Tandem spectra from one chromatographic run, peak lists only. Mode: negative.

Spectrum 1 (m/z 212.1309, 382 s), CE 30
strong (>30%): 148.1121 146.0964 141.0005 92.0493
medium (5-30%): 136.0426 156.0116

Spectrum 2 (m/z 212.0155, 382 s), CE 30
strong (>30%): 148.1122 146.0964
medium (5-30%): 92.0494 141.0005 156.0114 136.0427

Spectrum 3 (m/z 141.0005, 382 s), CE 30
strong (>30%): 127.2479 128.7294

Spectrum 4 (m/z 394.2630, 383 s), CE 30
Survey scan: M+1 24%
strong (>30%): 220.3279 132.4595

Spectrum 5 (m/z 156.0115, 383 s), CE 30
strong (>30%): 156.0115 92.0493
weak (<5%): 129.0447 79.9799

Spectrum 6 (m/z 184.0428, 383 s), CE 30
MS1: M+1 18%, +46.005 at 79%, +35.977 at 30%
strong (>30%): 184.0427
medium (5-30%): 166.0318 76.9687
weak (<5%): 157.0513 94.9797 182.0270 120.0089

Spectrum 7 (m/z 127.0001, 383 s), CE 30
strong (>30%): 108.0940 75.9209 88.6412

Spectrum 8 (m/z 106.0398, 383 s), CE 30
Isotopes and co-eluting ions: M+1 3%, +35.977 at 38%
strong (>30%): 106.0399
weak (<5%): 93.5303

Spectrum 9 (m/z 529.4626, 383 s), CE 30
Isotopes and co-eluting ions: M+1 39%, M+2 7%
strong (>30%): 529.4630
weak (<5%): 482.8051 270.8741

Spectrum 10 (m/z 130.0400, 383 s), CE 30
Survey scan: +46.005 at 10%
strong (>30%): 130.0400 89.0132
medium (5-30%): 100.2176

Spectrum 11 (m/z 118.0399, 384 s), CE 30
strong (>30%): 118.0386 91.0290 100.9252

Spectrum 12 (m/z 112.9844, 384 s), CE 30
strong (>30%): 73.0956 72.3954 96.0147 95.9183 107.5091

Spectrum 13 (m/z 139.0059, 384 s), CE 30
strong (>30%): 96.9588
medium (5-30%): 139.0060 110.7263 106.8967 92.1901 85.7113 98.6289 99.6301 80.4211 86.4574

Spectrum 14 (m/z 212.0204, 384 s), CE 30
strong (>30%): 148.1122 146.0965 141.0005
medium (5-30%): 92.0493 136.0426 156.0116 134.0271

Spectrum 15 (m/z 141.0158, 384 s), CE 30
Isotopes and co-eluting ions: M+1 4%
strong (>30%): 141.0194 94.0234 97.8364

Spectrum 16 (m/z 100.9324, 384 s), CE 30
strong (>30%): 100.9324 99.9246

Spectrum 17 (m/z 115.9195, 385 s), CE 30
strong (>30%): 115.9195 89.0133
medium (5-30%): 99.9246
weak (<5%): 91.0581

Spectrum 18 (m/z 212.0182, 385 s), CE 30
strong (>30%): 148.1121 146.0965 92.0493 141.0004
medium (5-30%): 136.0426 156.0114 212.0150

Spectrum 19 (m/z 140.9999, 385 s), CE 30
strong (>30%): 114.0085 115.9200

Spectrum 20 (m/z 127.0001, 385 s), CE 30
strong (>30%): 83.0255 106.5197 71.2960

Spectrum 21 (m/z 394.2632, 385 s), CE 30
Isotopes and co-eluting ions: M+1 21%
strong (>30%): 217.5380 290.3363 315.9590 127.4840 70.7464 183.2793 70.9563

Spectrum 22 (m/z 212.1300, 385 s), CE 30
strong (>30%): 148.1122 146.0966 141.0004 92.0494
medium (5-30%): 156.0115 136.0426 212.1331 134.0266

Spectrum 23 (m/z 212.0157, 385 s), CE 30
strong (>30%): 148.1122 146.0965
medium (5-30%): 92.0494 141.0004 136.0426 156.0114

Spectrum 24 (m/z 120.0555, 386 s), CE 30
strong (>30%): 120.0555
medium (5-30%): 99.0679 81.4896 74.1185

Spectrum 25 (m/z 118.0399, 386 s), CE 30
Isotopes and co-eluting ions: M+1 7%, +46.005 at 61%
strong (>30%): 118.0400 91.0289
medium (5-30%): 100.9247

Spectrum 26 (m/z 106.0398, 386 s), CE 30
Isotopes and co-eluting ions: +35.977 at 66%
strong (>30%): 106.0399
weak (<5%): 97.8236

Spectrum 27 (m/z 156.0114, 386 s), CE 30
strong (>30%): 156.0114 92.0494
weak (<5%): 129.0446

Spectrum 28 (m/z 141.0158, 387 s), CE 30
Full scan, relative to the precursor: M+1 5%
strong (>30%): 141.0196 101.4631 124.8201

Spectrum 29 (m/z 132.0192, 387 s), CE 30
strong (>30%): 77.0132 91.0288
medium (5-30%): 75.7326

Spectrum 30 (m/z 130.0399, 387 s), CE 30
strong (>30%): 130.0396
medium (5-30%): 89.0132 113.3554 106.3104 77.7461 104.9023

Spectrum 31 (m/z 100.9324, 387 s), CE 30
strong (>30%): 100.9324 99.9246

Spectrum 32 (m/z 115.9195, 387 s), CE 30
strong (>30%): 115.9195 89.0134
medium (5-30%): 99.9247

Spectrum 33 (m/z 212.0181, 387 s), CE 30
strong (>30%): 148.1122 146.0965
medium (5-30%): 141.0004 92.0494 136.0427 156.0116 134.0270

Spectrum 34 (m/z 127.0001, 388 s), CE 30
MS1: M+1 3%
strong (>30%): 110.6056

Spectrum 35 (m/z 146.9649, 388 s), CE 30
strong (>30%): 96.3157 106.4209 96.8966 94.4234

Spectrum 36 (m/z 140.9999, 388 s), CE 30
strong (>30%): 94.6762 74.6642 72.1293

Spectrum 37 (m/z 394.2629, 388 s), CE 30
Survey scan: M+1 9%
strong (>30%): 217.5295 217.5515 166.4156 195.5219

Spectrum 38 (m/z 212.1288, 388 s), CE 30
strong (>30%): 148.1122 146.0965 141.0005 92.0494
medium (5-30%): 156.0116 136.0427

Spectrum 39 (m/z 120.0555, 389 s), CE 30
strong (>30%): 120.0555
medium (5-30%): 72.8382

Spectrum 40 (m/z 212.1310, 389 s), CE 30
strong (>30%): 148.1122 146.0965
medium (5-30%): 141.0005 92.0494 136.0426 156.0113 134.0270

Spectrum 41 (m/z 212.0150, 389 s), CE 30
strong (>30%): 148.1122 146.0965 141.0005
medium (5-30%): 92.0493 136.0426 156.0116

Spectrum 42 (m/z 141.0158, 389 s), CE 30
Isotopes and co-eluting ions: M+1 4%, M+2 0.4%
strong (>30%): 141.0197 94.4826

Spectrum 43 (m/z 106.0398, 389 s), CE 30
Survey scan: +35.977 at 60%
strong (>30%): 106.0400

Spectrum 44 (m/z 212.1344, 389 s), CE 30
strong (>30%): 148.1122 146.0965 141.0005
medium (5-30%): 92.0493 136.0426 156.0116

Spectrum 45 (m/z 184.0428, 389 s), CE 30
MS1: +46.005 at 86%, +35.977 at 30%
strong (>30%): 184.0428
medium (5-30%): 166.0322 76.9688
weak (<5%): 94.9793 157.0511 72.9459

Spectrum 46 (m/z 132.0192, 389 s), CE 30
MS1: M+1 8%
strong (>30%): 77.0133 91.0292 84.9462

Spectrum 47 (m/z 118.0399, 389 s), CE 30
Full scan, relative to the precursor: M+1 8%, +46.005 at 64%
strong (>30%): 118.0401 91.0292
medium (5-30%): 100.9247 100.1190

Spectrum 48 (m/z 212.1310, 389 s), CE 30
strong (>30%): 148.1122 146.0964
medium (5-30%): 92.0493 141.0005 136.0427 156.0119 134.0268

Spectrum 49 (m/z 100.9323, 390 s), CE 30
strong (>30%): 100.9324
weak (<5%): 96.9951

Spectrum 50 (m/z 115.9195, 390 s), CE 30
strong (>30%): 115.9196
medium (5-30%): 89.0133 99.9247

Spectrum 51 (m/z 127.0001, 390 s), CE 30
strong (>30%): 114.9632 79.3907 86.9719 86.0680

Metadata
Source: Homo sapiens
MS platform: Thermo Q Exactive HF hybrid Orbitrap
This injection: mass range: lowmz; material: iPSC-derived cardiomyocytes; time: 12 days; treatment: fatty acid supplementation; method: reversed phase C18, negative mode; genotype: wild type
Project: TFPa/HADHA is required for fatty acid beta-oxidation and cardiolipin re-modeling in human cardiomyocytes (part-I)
